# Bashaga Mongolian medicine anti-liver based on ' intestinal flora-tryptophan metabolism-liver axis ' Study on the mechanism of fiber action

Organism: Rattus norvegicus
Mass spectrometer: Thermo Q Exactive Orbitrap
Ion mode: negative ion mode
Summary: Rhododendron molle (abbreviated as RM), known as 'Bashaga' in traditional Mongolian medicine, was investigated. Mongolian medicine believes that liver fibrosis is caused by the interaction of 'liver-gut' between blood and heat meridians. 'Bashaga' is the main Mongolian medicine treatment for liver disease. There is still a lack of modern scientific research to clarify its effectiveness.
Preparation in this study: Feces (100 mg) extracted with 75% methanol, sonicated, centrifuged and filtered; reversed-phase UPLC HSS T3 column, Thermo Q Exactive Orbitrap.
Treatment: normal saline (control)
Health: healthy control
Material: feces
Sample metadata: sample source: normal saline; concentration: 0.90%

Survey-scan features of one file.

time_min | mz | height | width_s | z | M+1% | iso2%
7.60 | 247.8986 | 2.3e4 | 46 | - | - | -
7.60 | 505.3000 | 2.2e4 | 20 | - | - | -
7.60 | 130.0400 | 1.4e4 | 17 | - | - | -
7.64 | 543.3903 | 2.6e5 | 7 | - | - | -
7.64 | 483.3118 | 1.8e5 | 9 | - | - | -
7.64 | 601.2469 | 1.4e5 | 9 | - | - | -
7.64 | 497.2888 | 1.3e5 | 37 | 1 | 24 | -
7.64 | 624.3515 | 1.1e5 | 9 | - | - | -
7.64 | 501.3224 | 1.0e5 | 11 | - | - | -
7.64 | 578.2191 | 7.9e4 | 13 | - | - | -
7.64 | 159.8858 | 7.6e4 | 107 | - | - | -
7.64 | 305.8606 | 6.0e4 | 35 | - | - | -
7.64 | 546.2816 | 5.6e4 | 9 | - | - | -
7.64 | 563.2711 | 5.5e4 | 7 | - | - | -
7.64 | 616.1577 | 5.1e4 | 13 | - | - | -
7.64 | 735.5048 | 4.1e4 | 7 | - | - | -
7.64 | 618.1548 | 3.9e4 | 13 | - | - | -
7.64 | 326.8464 | 3.3e4 | 24 | - | - | -
7.64 | 499.3091 | 2.8e4 | 17 | - | - | -
7.64 | 264.8741 | 2.7e4 | 28 | - | - | -
7.64 | 653.4626 | 2.5e4 | 24 | - | - | -
7.64 | 241.9111 | 2.2e4 | 20 | - | - | -
7.68 | 725.3961 | 3.5e5 | 9 | 1 | 35 | -
7.68 | 231.9313 | 2.3e5 | 365 | - | - | -
7.68 | 576.3330 | 1.8e5 | 7 | - | - | -
7.68 | 240.9018 | 1.4e5 | 166 | - | - | -
7.68 | 329.2156 | 8.7e4 | 20 | - | - | -
7.68 | 325.1843 | 8.1e4 | 52 | - | - | -
7.68 | 392.2890 | 6.7e4 | 11 | - | - | -
7.68 | 229.9156 | 6.0e4 | 76 | - | - | -
7.68 | 523.3639 | 5.5e4 | 68 | - | - | -
7.68 | 489.3223 | 4.7e4 | 11 | - | - | -
7.68 | 742.3866 | 4.5e4 | 9 | - | - | -
7.68 | 191.9278 | 3.7e4 | 28 | - | - | -
7.68 | 443.3167 | 3.4e4 | 7 | - | - | -
7.68 | 390.8704 | 3.3e4 | 26 | - | - | -
7.68 | 453.7863 | 2.7e4 | 79 | - | - | -
7.68 | 177.0913 | 2.6e4 | 44 | - | - | -
7.68 | 401.0881 | 2.5e4 | 15 | - | - | -
7.68 | 138.0186 | 2.4e4 | 68 | - | - | -
7.71 | 536.2084 | 1.4e5 | 9 | - | - | -
7.71 | 598.2992 | 1.3e5 | 11 | 1 | 23 | -
7.71 | 189.9308 | 3.9e4 | 161 | - | - | -
7.71 | 363.8761 | 3.5e4 | 57 | - | - | -
7.71 | 564.3325 | 2.7e4 | 11 | - | - | -
7.75 | 683.3853 | 1.4e5 | 9 | - | - | -
7.75 | 540.3028 | 8.8e4 | 13 | - | - | -
7.75 | 187.9280 | 8.2e4 | 107 | - | - | -
7.75 | 495.3155 | 7.4e4 | 15 | - | - | -
7.75 | 421.7971 | 2.5e4 | 28 | - | - | -
7.75 | 478.3620 | 1.8e4 | 17 | - | - | -
7.79 | 511.2678 | 1.9e5 | 13 | 1 | 25 | -
7.79 | 503.3379 | 1.8e5 | 9 | - | - | -
7.79 | 604.1971 | 7.9e4 | 9 | - | - | -
7.79 | 489.3589 | 6.7e4 | 15 | - | - | -
7.79 | 147.9380 | 6.2e4 | 116 | - | - | -
7.79 | 493.3533 | 3.0e4 | 33 | - | - | -
7.79 | 411.8808 | 1.9e4 | 28 | - | - | -
7.82 | 583.3366 | 3.4e5 | 9 | - | - | -
7.82 | 595.2887 | 2.1e5 | 9 | 1 | 22 | -
7.82 | 198.8077 | 1.8e5 | 11 | - | - | -
7.82 | 178.8332 | 1.3e5 | 68 | - | - | -
7.82 | 164.8351 | 1.3e5 | 46 | - | - | -
7.82 | 243.1964 | 1.3e5 | 9 | - | - | -
7.82 | 455.2418 | 1.1e5 | 11 | - | - | -
7.82 | 623.4526 | 1.1e5 | 76 | - | - | -
7.82 | 634.3335 | 1.0e5 | 9 | - | - | -
7.82 | 337.2385 | 1.0e5 | 17 | - | - | -
7.82 | 271.2279 | 9.0e4 | 9 | - | - | -
7.82 | 506.3246 | 8.5e4 | 9 | - | - | -
7.82 | 437.3120 | 6.7e4 | 9 | - | - | -
7.82 | 177.8439 | 6.4e4 | 15 | - | - | -
7.82 | 134.8955 | 5.4e4 | 46 | - | - | -
7.82 | 241.7931 | 5.1e4 | 89 | - | - | -
7.82 | 180.8303 | 4.7e4 | 22 | - | - | -
7.82 | 203.7985 | 4.7e4 | 44 | - | - | -
7.82 | 439.2159 | 4.6e4 | 9 | - | - | -
7.82 | 445.3322 | 4.5e4 | 22 | - | - | -
7.82 | 277.7701 | 4.0e4 | 22 | - | - | -
7.82 | 197.7980 | 3.9e4 | 15 | - | - | -
7.82 | 154.8678 | 3.2e4 | 26 | - | - | -
7.82 | 241.7576 | 3.1e4 | 20 | - | - | -
7.82 | 244.9029 | 2.3e4 | 15 | - | - | -
7.82 | 128.8769 | 2.1e4 | 50 | - | - | -
7.86 | 422.1085 | 2.6e5 | 9 | 1 | 25 | 59
7.86 | 602.1788 | 1.5e5 | 9 | - | - | -
7.86 | 226.8236 | 1.4e5 | 164 | - | - | -
7.86 | 209.9484 | 1.2e5 | 46 | - | - | -
7.86 | 713.3965 | 1.1e5 | 11 | - | - | -
7.86 | 498.7839 | 8.9e4 | 83 | - | - | -
7.86 | 543.0991 | 8.9e4 | 11 | - | - | -
7.86 | 380.1664 | 6.4e4 | 7 | - | - | -
7.86 | 431.3167 | 6.1e4 | 15 | - | - | -
7.86 | 416.1431 | 5.8e4 | 15 | - | - | -
7.86 | 497.0934 | 5.8e4 | 9 | - | - | -
7.86 | 293.2488 | 5.1e4 | 15 | - | - | -
7.86 | 419.2803 | 5.0e4 | 15 | - | - | -
7.86 | 449.1277 | 4.7e4 | 9 | - | - | -
7.86 | 560.0886 | 4.6e4 | 13 | - | - | -
7.86 | 249.8917 | 4.5e4 | 35 | - | - | -
